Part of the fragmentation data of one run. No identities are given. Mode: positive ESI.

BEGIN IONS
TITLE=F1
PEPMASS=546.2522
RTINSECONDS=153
203.110 100
215.147 72
230.121 60
245.085 37
119.089 18
316.195 18
217.089 17
244.136 15
331.170 15
70.073 13
END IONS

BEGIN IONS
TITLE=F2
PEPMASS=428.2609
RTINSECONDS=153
244.137 100
147.084 56
130.057 16
157.141 15
245.140 14
70.073 12
227.110 12
86.104 9
148.087 4
185.136 2
END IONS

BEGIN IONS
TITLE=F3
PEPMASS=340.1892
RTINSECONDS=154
110.078 100
155.100 54
266.133 50
323.155 39
305.145 31
288.118 29
249.107 26
70.073 20
147.084 18
130.057 15
END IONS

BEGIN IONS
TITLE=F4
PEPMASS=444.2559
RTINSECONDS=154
244.137 100
147.084 52
173.136 27
227.111 19
169.141 15
245.140 14
130.057 13
70.073 13
86.104 7
197.136 6
END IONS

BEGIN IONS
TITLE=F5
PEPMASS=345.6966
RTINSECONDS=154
173.136 100
86.104 83
129.109 72
262.148 70
130.093 54
147.120 54
84.088 41
110.078 40
122.078 25
201.131 17
END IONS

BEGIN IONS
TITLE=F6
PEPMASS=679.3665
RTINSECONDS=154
679.367 100
436.241 87
266.133 57
244.137 51
408.246 39
323.155 36
110.078 27
437.244 24
155.100 24
249.106 13
END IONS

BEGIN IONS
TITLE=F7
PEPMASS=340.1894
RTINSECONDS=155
110.078 100
155.100 54
266.133 43
323.156 35
305.145 29
288.118 27
249.107 24
70.073 21
130.057 17
147.084 16
END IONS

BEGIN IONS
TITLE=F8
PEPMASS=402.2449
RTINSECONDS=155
133.068 100
129.109 54
171.120 50
86.104 41
72.089 21
143.125 21
157.105 19
232.137 15
215.110 9
87.063 6
END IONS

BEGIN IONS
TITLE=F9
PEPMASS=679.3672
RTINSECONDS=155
679.367 100
436.241 90
266.133 61
244.137 59
408.246 41
323.155 39
110.078 31
155.100 25
437.243 24
249.107 16
END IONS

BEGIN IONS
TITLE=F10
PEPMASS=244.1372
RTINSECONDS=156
70.073 100
84.088 76
110.079 67
84.052 56
130.057 54
86.103 46
120.088 38
129.110 34
197.136 33
147.084 26
END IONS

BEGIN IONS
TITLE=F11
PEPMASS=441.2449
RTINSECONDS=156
169.141 100
244.138 70
227.111 67
197.136 48
147.084 37
70.073 26
116.078 24
326.181 23
173.135 21
230.122 20
END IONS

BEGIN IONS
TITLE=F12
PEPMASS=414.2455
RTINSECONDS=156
244.138 100
147.084 64
143.125 21
130.057 20
70.073 18
213.132 17
245.141 14
227.111 13
86.104 10
183.157 5
END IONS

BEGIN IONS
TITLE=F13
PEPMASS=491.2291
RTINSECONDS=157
229.163 100
182.053 69
171.084 27
230.166 17
263.078 13
183.157 9
70.073 9
246.052 9
183.056 7
199.079 7
END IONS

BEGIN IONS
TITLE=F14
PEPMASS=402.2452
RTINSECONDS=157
133.068 100
129.110 78
86.104 66
171.121 39
143.125 38
157.105 29
72.089 22
110.079 21
84.088 17
70.073 14
END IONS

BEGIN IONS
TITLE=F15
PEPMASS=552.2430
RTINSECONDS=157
203.111 100
136.083 77
204.114 12
159.084 12
110.078 11
227.122 10
137.086 9
187.079 7
70.073 7
213.095 6
END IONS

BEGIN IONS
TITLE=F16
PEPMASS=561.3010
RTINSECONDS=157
245.085 100
214.127 96
343.171 80
215.111 74
344.156 70
244.101 47
219.142 44
316.160 43
215.146 41
217.090 39
END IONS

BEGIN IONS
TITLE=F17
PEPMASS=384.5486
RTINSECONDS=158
110.079 100
266.134 61
155.101 48
314.662 41
363.189 31
259.145 31
70.073 27
235.128 24
249.107 22
101.078 20
END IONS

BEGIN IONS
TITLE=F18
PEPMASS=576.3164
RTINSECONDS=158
314.181 100
217.127 70
314.662 39
363.189 38
266.134 37
235.128 28
315.178 20
110.079 19
155.101 18
500.250 15
END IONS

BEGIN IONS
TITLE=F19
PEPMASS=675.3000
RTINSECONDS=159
332.156 100
245.086 23
235.101 19
185.100 18
333.159 18
157.105 8
217.090 7
227.075 5
314.145 5
344.156 4
END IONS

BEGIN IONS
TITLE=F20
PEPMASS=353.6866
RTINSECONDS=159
127.094 100
147.121 58
130.094 52
104.060 37
86.104 36
129.110 34
84.088 29
201.132 29
175.098 27
260.206 25
END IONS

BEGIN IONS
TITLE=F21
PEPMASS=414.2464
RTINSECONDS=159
213.132 100
244.138 65
147.084 46
183.157 37
70.073 36
214.135 29
116.078 25
316.198 23
211.152 18
143.126 17
END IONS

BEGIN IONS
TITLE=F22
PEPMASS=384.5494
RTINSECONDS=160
110.079 100
266.134 60
155.101 47
314.662 37
70.073 29
259.145 28
363.189 26
235.129 23
249.108 21
207.158 19
END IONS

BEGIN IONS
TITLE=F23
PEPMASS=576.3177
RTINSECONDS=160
314.182 100
217.128 75
314.663 40
363.189 40
266.135 38
235.128 30
110.079 21
315.178 20
155.101 19
500.251 16
END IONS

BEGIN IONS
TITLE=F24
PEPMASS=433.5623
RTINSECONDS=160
110.079 100
388.182 92
217.127 84
285.112 82
310.153 79
221.112 76
70.073 74
413.173 70
332.663 49
349.173 49
END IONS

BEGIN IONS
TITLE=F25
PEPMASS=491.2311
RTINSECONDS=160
229.164 100
182.053 71
171.085 23
230.167 16
263.079 13
246.053 9
183.158 9
70.073 8
183.057 8
427.231 6
END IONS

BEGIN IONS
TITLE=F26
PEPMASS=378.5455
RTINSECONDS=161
136.084 100
116.078 22
235.153 17
207.158 15
137.087 11
233.138 9
70.073 8
129.110 8
164.115 6
110.079 5
END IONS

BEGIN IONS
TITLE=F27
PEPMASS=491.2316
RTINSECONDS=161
229.164 100
182.053 70
171.085 25
230.167 16
263.080 13
70.073 10
246.053 9
183.158 8
183.057 8
199.080 7
END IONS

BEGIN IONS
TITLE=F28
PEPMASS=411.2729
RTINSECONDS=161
213.133 100
116.078 16
214.136 12
70.073 11
171.158 11
72.089 5
129.110 3
199.153 2
END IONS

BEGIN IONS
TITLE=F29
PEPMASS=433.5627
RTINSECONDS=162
110.079 100
388.182 85
285.112 73
217.128 72
221.113 72
310.154 72
70.073 71
413.174 67
101.078 45
332.665 41
END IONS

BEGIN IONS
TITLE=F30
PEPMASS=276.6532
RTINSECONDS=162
110.079 100
120.089 57
84.052 13
86.105 11
129.110 11
231.122 8
227.122 8
167.090 7
84.088 7
169.142 7
END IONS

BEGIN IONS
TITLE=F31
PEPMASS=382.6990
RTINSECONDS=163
244.176 100
167.090 52
195.085 39
147.121 38
196.070 38
217.143 38
70.073 24
178.059 23
129.110 19
130.094 18
END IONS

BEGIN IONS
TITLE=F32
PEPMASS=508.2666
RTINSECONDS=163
110.079 100
508.267 64
227.124 63
391.222 35
419.217 22
209.113 10
392.225 10
86.104 10
228.126 8
111.082 7
END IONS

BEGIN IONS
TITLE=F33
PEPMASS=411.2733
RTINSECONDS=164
213.133 100
116.079 18
70.073 14
214.136 14
171.158 11
72.089 6
129.110 4
110.079 4
183.158 3
86.104 2
END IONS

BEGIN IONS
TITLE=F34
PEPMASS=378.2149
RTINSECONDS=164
136.084 100
244.175 42
167.090 26
195.085 24
147.121 22
116.078 21
235.153 20
217.143 19
70.073 19
196.069 18
END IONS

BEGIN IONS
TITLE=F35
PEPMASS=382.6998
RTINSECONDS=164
244.176 100
167.090 52
195.086 42
147.121 40
217.143 39
196.070 36
70.073 30
178.059 25
130.094 20
129.110 19
END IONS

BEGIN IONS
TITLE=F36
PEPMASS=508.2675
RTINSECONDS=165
110.079 100
508.268 65
227.124 61
391.222 36
419.218 21
209.113 10
392.225 10
86.105 9
228.126 8
111.082 7
END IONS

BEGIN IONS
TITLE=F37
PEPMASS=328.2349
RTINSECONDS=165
116.079 100
86.104 99
185.174 91
72.089 29
70.073 12
229.165 8
213.170 8
186.177 7
117.082 4
87.108 4
END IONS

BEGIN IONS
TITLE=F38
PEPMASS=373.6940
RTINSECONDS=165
86.104 100
136.084 87
129.111 69
110.079 63
70.074 43
84.089 36
199.190 34
244.174 31
156.085 29
116.079 24
END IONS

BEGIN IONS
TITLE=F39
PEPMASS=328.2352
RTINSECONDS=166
86.105 100
116.079 95
185.174 79
72.089 32
70.074 13
229.165 7
213.169 7
186.177 6
87.108 4
117.081 4
END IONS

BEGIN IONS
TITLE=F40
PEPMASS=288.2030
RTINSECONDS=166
86.104 100
129.111 36
118.094 26
175.117 23
143.126 9
72.089 8
171.122 7
87.108 6
69.078 5
157.106 4
END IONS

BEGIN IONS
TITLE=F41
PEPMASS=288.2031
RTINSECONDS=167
86.105 100
129.111 31
118.094 26
175.117 19
72.089 9
143.127 7
69.078 6
87.107 5
171.122 5
157.106 3
END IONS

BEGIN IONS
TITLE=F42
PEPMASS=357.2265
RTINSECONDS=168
129.111 100
226.129 75
115.095 41
84.089 37
84.052 36
148.069 35
198.134 32
130.058 28
86.105 27
183.158 20
END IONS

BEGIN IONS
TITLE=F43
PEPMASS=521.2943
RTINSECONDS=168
245.124 100
129.111 70
314.183 66
217.128 65
201.133 48
229.129 34
70.073 20
259.103 19
246.126 16
72.089 15
END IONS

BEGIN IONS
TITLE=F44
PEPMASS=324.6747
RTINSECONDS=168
116.079 100
86.105 95
70.073 85
183.158 85
129.111 59
185.174 56
84.089 42
188.080 41
136.084 40
130.073 30
END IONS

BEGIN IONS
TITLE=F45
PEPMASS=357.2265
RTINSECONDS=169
129.111 100
226.129 66
115.095 43
84.053 43
84.089 37
148.069 35
86.105 33
198.133 31
130.058 26
70.074 21
END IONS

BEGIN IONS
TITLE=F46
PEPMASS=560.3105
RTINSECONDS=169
217.128 100
231.108 51
203.112 35
218.131 12
232.111 7
330.215 6
70.074 5
86.105 5
344.195 4
204.115 4
END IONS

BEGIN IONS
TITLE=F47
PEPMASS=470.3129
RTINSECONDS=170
183.159 100
211.154 66
147.085 60
357.226 48
169.143 41
260.171 31
155.090 29
470.313 23
70.074 22
130.058 16
END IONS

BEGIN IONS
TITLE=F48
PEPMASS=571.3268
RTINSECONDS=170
230.124 100
215.149 54
217.130 27
314.183 26
243.145 25
428.228 17
231.127 13
70.074 13
213.097 13
314.664 12
END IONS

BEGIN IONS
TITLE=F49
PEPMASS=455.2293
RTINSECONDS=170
215.149 100
70.074 14
216.152 12
167.090 8
183.158 8
169.142 8
195.085 7
84.053 7
213.097 7
129.111 5
END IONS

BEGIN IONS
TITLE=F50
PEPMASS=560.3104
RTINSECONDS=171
217.128 100
231.108 53
203.112 40
218.131 12
70.074 7
232.111 7
86.105 6
330.215 5
204.115 4
344.195 3
END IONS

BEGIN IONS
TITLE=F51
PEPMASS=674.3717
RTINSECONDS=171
244.140 100
504.262 23
245.143 13
233.139 13
147.085 10
261.134 8
505.265 8
268.177 6
407.207 6
227.113 3
END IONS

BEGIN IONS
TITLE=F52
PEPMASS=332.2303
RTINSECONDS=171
86.105 100
219.144 84
187.154 45
173.137 43
142.131 30
118.094 27
74.069 24
201.133 19
155.127 11
152.116 10
END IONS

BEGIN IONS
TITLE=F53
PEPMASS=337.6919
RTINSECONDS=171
244.140 100
143.127 85
147.085 82
233.139 58
130.058 52
70.074 50
136.084 48
72.089 28
227.113 28
261.134 15
END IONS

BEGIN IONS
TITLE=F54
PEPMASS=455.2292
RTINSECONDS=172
215.149 100
70.074 18
436.246 16
216.152 14
110.080 14
266.136 13
323.158 12
169.143 9
84.053 8
167.091 8
END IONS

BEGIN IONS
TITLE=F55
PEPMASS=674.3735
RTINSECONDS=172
244.140 100
504.263 24
233.139 15
245.143 15
147.085 12
261.135 9
505.266 8
268.177 7
407.208 6
70.074 4
END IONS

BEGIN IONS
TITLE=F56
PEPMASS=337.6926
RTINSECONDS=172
244.140 100
143.127 88
147.085 83
233.139 58
70.074 58
130.058 53
136.084 49
72.089 31
227.113 28
261.135 16
END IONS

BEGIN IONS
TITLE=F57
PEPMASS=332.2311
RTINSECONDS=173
86.105 100
219.144 64
187.154 38
173.138 33
142.132 28
118.095 23
74.069 21
201.134 17
72.089 10
185.174 8
END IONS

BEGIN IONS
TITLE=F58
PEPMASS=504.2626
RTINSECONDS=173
244.140 100
110.079 75
227.123 46
147.086 35
233.106 31
245.127 31
86.105 30
104.061 26
70.073 26
233.140 25
END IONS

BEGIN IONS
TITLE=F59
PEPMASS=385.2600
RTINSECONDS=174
215.150 100
155.091 41
127.095 38
272.173 25
70.074 17
216.153 11
86.105 8
169.143 7
255.146 4
143.127 4
END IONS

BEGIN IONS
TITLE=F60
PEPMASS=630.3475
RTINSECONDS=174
244.141 100
630.348 30
147.086 17
245.143 15
215.150 12
391.213 10
387.219 8
240.146 8
369.207 7
385.260 6
END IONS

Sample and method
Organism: Staphylococcus aureus
Instrument: maXis
Preparation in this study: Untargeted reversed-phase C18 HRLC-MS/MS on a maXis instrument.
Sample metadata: method: RP-C18 untargeted LC-MS/MS, maXis; medium: RPMI
Title: UCSD U01 iARM Set01 COM01 RPMI Metabolomics Untargeted RP-C18
